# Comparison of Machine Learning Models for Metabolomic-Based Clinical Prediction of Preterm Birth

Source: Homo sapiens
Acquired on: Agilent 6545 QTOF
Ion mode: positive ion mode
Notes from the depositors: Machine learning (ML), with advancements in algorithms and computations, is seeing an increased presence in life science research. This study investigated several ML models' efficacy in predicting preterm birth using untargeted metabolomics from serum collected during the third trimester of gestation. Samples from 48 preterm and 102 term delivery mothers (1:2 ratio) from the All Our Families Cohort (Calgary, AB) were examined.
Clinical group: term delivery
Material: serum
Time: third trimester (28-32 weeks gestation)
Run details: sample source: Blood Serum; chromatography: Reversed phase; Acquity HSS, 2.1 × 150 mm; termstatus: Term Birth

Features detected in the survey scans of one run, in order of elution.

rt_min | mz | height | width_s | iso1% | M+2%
4.26 | 635.350 | 1.6e3 | 6 | 56 | -
4.26 | 653.367 | 1.6e3 | 16 | - | -
4.26 | 694.789 | 1.4e3 | 3 | 74 | -
4.26 | 765.417 | 1.3e3 | 9 | 40 | -
4.26 | 253.140 | 9.1e2 | 3 | - | -
4.26 | 364.221 | 8.9e2 | 12 | - | -
4.26 | 714.401 | 6.1e2 | 11 | - | -
4.27 | 434.518 | 1.4e3 | 3 | 65 | -
4.27 | 207.062 | 1.4e3 | 11 | - | -
4.27 | 643.291 | 1.4e3 | 3 | 61 | -
4.27 | 266.137 | 6.4e2 | 7 | - | -
4.27 | 950.518 | 1.1e3 | 9 | 47 | -
4.27 | 421.869 | 8.5e2 | 3 | 67 | -
4.27 | 698.299 | 7.2e2 | 4 | 59 | -
4.27 | 326.391 | 6.7e2 | 4 | - | -
4.28 | 768.848 | 3.1e3 | 3 | 78 | -
4.28 | 245.135 | 2.3e3 | 4 | 13 | -
4.28 | 326.141 | 9.6e2 | 4 | - | -
4.28 | 162.128 | 8.2e2 | 4 | - | -
4.28 | 394.415 | 7.4e2 | 3 | - | -
4.28 | 208.094 | 1.1e3 | 3 | - | -
4.28 | 269.099 | 9.7e2 | 7 | - | -
4.28 | 512.901 | 9.5e2 | 3 | 89 | -
4.28 | 520.228 | 9.1e2 | 3 | 79 | -
4.28 | 525.550 | 7.3e2 | 4 | 96 | -
4.29 | 177.051 | 1.4e3 | 4 | - | -
4.29 | 779.839 | 7.1e2 | 3 | 65 | -
4.29 | 273.130 | 6.8e2 | 4 | - | -
4.29 | 227.089 | 2.3e3 | 4 | 12 | -
4.29 | 169.086 | 1.3e3 | 6 | - | -
4.29 | 179.154 | 9.1e2 | 4 | - | -
4.29 | 215.022 | 8.5e2 | 7 | - | -
4.29 | 153.067 | 7.4e2 | 4 | - | -
4.30 | 737.418 | 2.1e3 | 13 | 35 | -
4.30 | 712.387 | 8.8e2 | 10 | 42 | -
4.30 | 191.067 | 3.6e3 | 4 | 11 | -
4.30 | 135.080 | 8.7e2 | 3 | - | -
4.30 | 194.116 | 7.9e2 | 4 | - | -
4.30 | 450.742 | 6.4e2 | 12 | 59 | -
4.31 | 267.119 | 2.6e3 | 7 | 15 | -
4.31 | 234.109 | 2.4e3 | 3 | - | -
4.31 | 552.313 | 1.4e3 | 6 | - | -
4.31 | 254.174 | 9.7e2 | 3 | - | -
4.31 | 560.311 | 7.9e2 | 13 | - | -
4.31 | 358.242 | 6.2e2 | 4 | - | -
4.32 | 861.490 | 4.7e3 | 11 | 26 | -
4.32 | 271.114 | 2.1e3 | 4 | - | -
4.32 | 432.278 | 1.7e3 | 3 | 22 | -
4.32 | 441.738 | 6.3e2 | 12 | 68 | -
4.32 | 202.180 | 2.3e3 | 3 | - | -
4.32 | 254.135 | 6.8e2 | 4 | - | -
4.32 | 418.229 | 6.4e2 | 15 | - | -
4.33 | 211.093 | 3.1e3 | 6 | - | -
4.33 | 781.444 | 1.8e3 | 11 | 40 | -
4.33 | 419.755 | 8.4e2 | 13 | - | -
4.33 | 635.847 | 6.7e2 | 10 | - | -
4.33 | 275.136 | 1.2e3 | 4 | - | -
4.33 | 386.203 | 1.1e3 | 4 | - | -
4.33 | 456.249 | 8.1e2 | 6 | - | -
4.33 | 691.381 | 6.5e2 | 12 | - | -
4.34 | 763.293 | 1.2e3 | 4 | 83 | -
4.34 | 380.899 | 6.7e2 | 4 | - | -
4.34 | 779.432 | 6.7e2 | 15 | 49 | -
4.34 | 752.303 | 3.6e3 | 3 | 71 | -
4.34 | 496.549 | 1.8e3 | 3 | 67 | -
4.34 | 766.301 | 1.1e3 | 3 | 78 | -
4.34 | 923.526 | 9.5e2 | 10 | - | -
4.34 | 377.407 | 8.1e2 | 4 | - | -
4.34 | 774.283 | 7.4e2 | 4 | 71 | -
4.35 | 755.311 | 2.8e3 | 4 | 76 | -
4.35 | 214.105 | 1.3e3 | 3 | - | -
4.35 | 507.195 | 1.2e3 | 4 | 91 | -
4.35 | 876.485 | 9.6e2 | 12 | - | -
4.35 | 514.520 | 7.8e2 | 4 | 76 | -
4.35 | 834.470 | 7.6e2 | 12 | - | -
4.35 | 386.142 | 7.4e2 | 4 | - | -
4.35 | 174.068 | 7.1e2 | 3 | - | -
4.35 | 380.648 | 7.4e2 | 4 | 54 | -
4.36 | 989.565 | 1.9e3 | 14 | 52 | 19
4.36 | 400.219 | 1.2e3 | 15 | - | -
4.36 | 247.140 | 8.0e2 | 3 | - | -
4.36 | 620.340 | 7.0e2 | 14 | - | -
4.36 | 560.809 | 6.7e2 | 13 | - | -
4.37 | 196.094 | 1.2e3 | 4 | - | -
4.37 | 136.075 | 1.2e3 | 5 | - | -
4.37 | 763.434 | 3.1e3 | 15 | - | -
4.38 | 217.097 | 1.2e3 | 3 | - | -
4.38 | 205.096 | 6.2e2 | 4 | - | -
4.38 | 253.104 | 3.9e3 | 8 | 13 | -
4.38 | 166.123 | 1.5e3 | 3 | - | -
4.38 | 506.277 | 1.2e3 | 13 | - | -
4.38 | 816.459 | 1.1e3 | 9 | 47 | -
4.39 | 477.305 | 2.1e3 | 10 | 28 | -
4.39 | 451.213 | 1.4e3 | 3 | - | -
4.39 | 764.435 | 1.3e3 | 20 | - | -
4.39 | 173.107 | 7.7e2 | 4 | - | -
4.39 | 456.258 | 7.4e2 | 5 | - | -
4.40 | 377.175 | 2.0e3 | 4 | - | -
4.40 | 293.083 | 7.5e2 | 4 | - | -
4.40 | 427.753 | 7.1e2 | 7 | 46 | -
4.40 | 161.057 | 9.2e2 | 4 | - | -
4.40 | 235.071 | 7.8e2 | 3 | - | -
4.41 | 506.778 | 7.2e2 | 15 | - | -
4.42 | 739.329 | 4.0e3 | 3 | 62 | -
4.42 | 972.558 | 2.4e3 | 13 | - | -
4.42 | 505.871 | 1.3e3 | 3 | 58 | -
4.42 | 750.320 | 7.9e2 | 3 | 68 | -
4.42 | 497.272 | 2.2e3 | 21 | - | -
4.42 | 609.789 | 1.5e3 | 4 | 70 | -
4.42 | 172.133 | 9.6e2 | 3 | - | -
4.42 | 183.101 | 9.2e2 | 5 | - | -
4.42 | 663.381 | 7.4e2 | 11 | - | -
4.42 | 528.288 | 6.2e2 | 13 | 60 | -
4.43 | 223.094 | 4.4e3 | 7 | 12 | -
4.43 | 303.166 | 8.7e2 | 14 | - | -
4.43 | 111.116 | 6.8e2 | 3 | - | -
4.44 | 255.120 | 1.9e3 | 5 | 21 | -
4.44 | 746.418 | 9.4e2 | 10 | - | -
4.44 | 516.757 | 8.7e2 | 3 | 75 | -
4.44 | 749.381 | 8.0e2 | 2 | 43 | -
4.44 | 475.792 | 6.3e2 | 13 | - | -
4.44 | 242.149 | 6.1e2 | 3 | - | -
4.45 | 347.159 | 1.4e3 | 4 | - | -
4.45 | 497.773 | 9.6e2 | 11 | - | -
4.45 | 973.562 | 7.8e2 | 14 | - | -
4.45 | 892.511 | 8.9e2 | 18 | - | -
4.45 | 258.131 | 7.6e2 | 10 | - | -
4.45 | 248.124 | 6.6e2 | 4 | - | -
4.45 | 747.418 | 6.5e2 | 12 | - | -
4.45 | 253.152 | 6.4e2 | 3 | - | -
4.46 | 455.261 | 4.2e3 | 5 | - | -
4.46 | 475.289 | 9.5e2 | 12 | - | -
4.46 | 285.129 | 1.4e3 | 4 | - | -
4.46 | 257.099 | 7.3e2 | 5 | - | -
4.47 | 207.099 | 1.7e3 | 6 | - | -
4.47 | 251.088 | 1.2e3 | 4 | - | -
4.47 | 209.114 | 1.1e3 | 4 | - | -
4.47 | 808.830 | 1.1e3 | 3 | 68 | -
4.47 | 476.302 | 9.6e2 | 3 | - | -
4.48 | 241.104 | 2.4e3 | 6 | 12 | -
4.48 | 254.174 | 1.0e3 | 5 | - | -
4.48 | 331.171 | 9.3e2 | 5 | - | -
4.48 | 456.262 | 8.9e2 | 4 | - | -
4.48 | 126.091 | 7.5e2 | 4 | - | -
4.48 | 731.407 | 6.1e2 | 15 | - | -
4.49 | 267.119 | 2.4e3 | 5 | 17 | -
4.49 | 552.806 | 1.8e3 | 13 | 66 | -
4.49 | 240.180 | 8.8e2 | 3 | - | -
4.49 | 185.128 | 1.9e3 | 3 | - | -
4.50 | 344.193 | 8.5e2 | 4 | - | -
4.50 | 175.078 | 1.3e3 | 6 | - | -
4.50 | 511.287 | 1.0e3 | 18 | - | -
4.51 | 156.081 | 1.1e3 | 4 | - | -
4.51 | 874.502 | 2.0e3 | 17 | - | -
4.51 | 260.154 | 8.7e2 | 10 | - | -
4.52 | 161.057 | 6.5e2 | 3 | - | -
4.53 | 197.115 | 1.2e3 | 5 | - | -
4.54 | 561.811 | 1.4e3 | 13 | 68 | -
4.54 | 848.486 | 1.1e3 | 28 | 49 | -
4.54 | 875.502 | 1.0e3 | 20 | - | -
4.54 | 289.159 | 8.2e2 | 3 | - | -
4.54 | 530.823 | 8.1e2 | 11 | - | -
4.54 | 959.554 | 9.1e2 | 19 | - | -
4.55 | 609.342 | 8.3e2 | 17 | - | -
4.55 | 191.028 | 7.7e2 | 3 | - | -
4.55 | 476.267 | 7.4e2 | 12 | - | -
4.55 | 495.239 | 6.9e2 | 3 | - | -
4.55 | 166.085 | 6.1e2 | 2 | - | -
4.55 | 608.340 | 2.0e3 | 16 | 59 | -
4.55 | 229.105 | 1.8e3 | 6 | 17 | -
4.55 | 617.344 | 1.4e3 | 14 | 72 | -
4.55 | 129.091 | 7.5e2 | 5 | - | -
4.56 | 269.098 | 1.5e3 | 4 | - | -
4.56 | 985.569 | 1.3e3 | 17 | - | -
4.56 | 253.141 | 1.1e3 | 6 | - | -
4.56 | 541.814 | 6.4e2 | 13 | - | -
4.56 | 386.203 | 2.9e3 | 4 | 22 | -
4.56 | 210.109 | 2.8e3 | 3 | - | -
4.56 | 248.125 | 1.2e3 | 3 | - | -
4.56 | 313.663 | 6.7e2 | 4 | 38 | -
4.57 | 588.373 | 1.8e3 | 4 | 34 | -
4.57 | 224.127 | 9.7e2 | 3 | - | -
4.57 | 294.691 | 9.1e2 | 4 | - | -
4.57 | 170.118 | 6.5e2 | 4 | - | -
4.58 | 566.329 | 2.6e3 | 11 | 40 | 13
4.58 | 421.202 | 1.0e3 | 4 | - | -
4.58 | 586.357 | 6.7e2 | 14 | 62 | -
4.59 | 218.175 | 1.6e3 | 3 | - | -
4.59 | 358.209 | 1.3e3 | 4 | 28 | -
4.59 | 283.163 | 1.0e3 | 3 | - | -
4.59 | 324.143 | 9.6e2 | 7 | - | -
4.60 | 199.131 | 1.1e3 | 4 | - | -
4.61 | 347.166 | 3.4e3 | 6 | 14 | -
4.61 | 402.234 | 1.8e3 | 4 | 25 | -
4.61 | 481.275 | 7.4e2 | 4 | - | -
4.61 | 239.070 | 1.1e3 | 5 | - | -
4.61 | 58.065 | 9.5e2 | 4 | - | -
4.62 | 117.549 | 2.2e3 | 4 | - | -
4.62 | 227.089 | 8.4e2 | 6 | - | -
4.62 | 124.036 | 4.1e3 | 5 | - | -
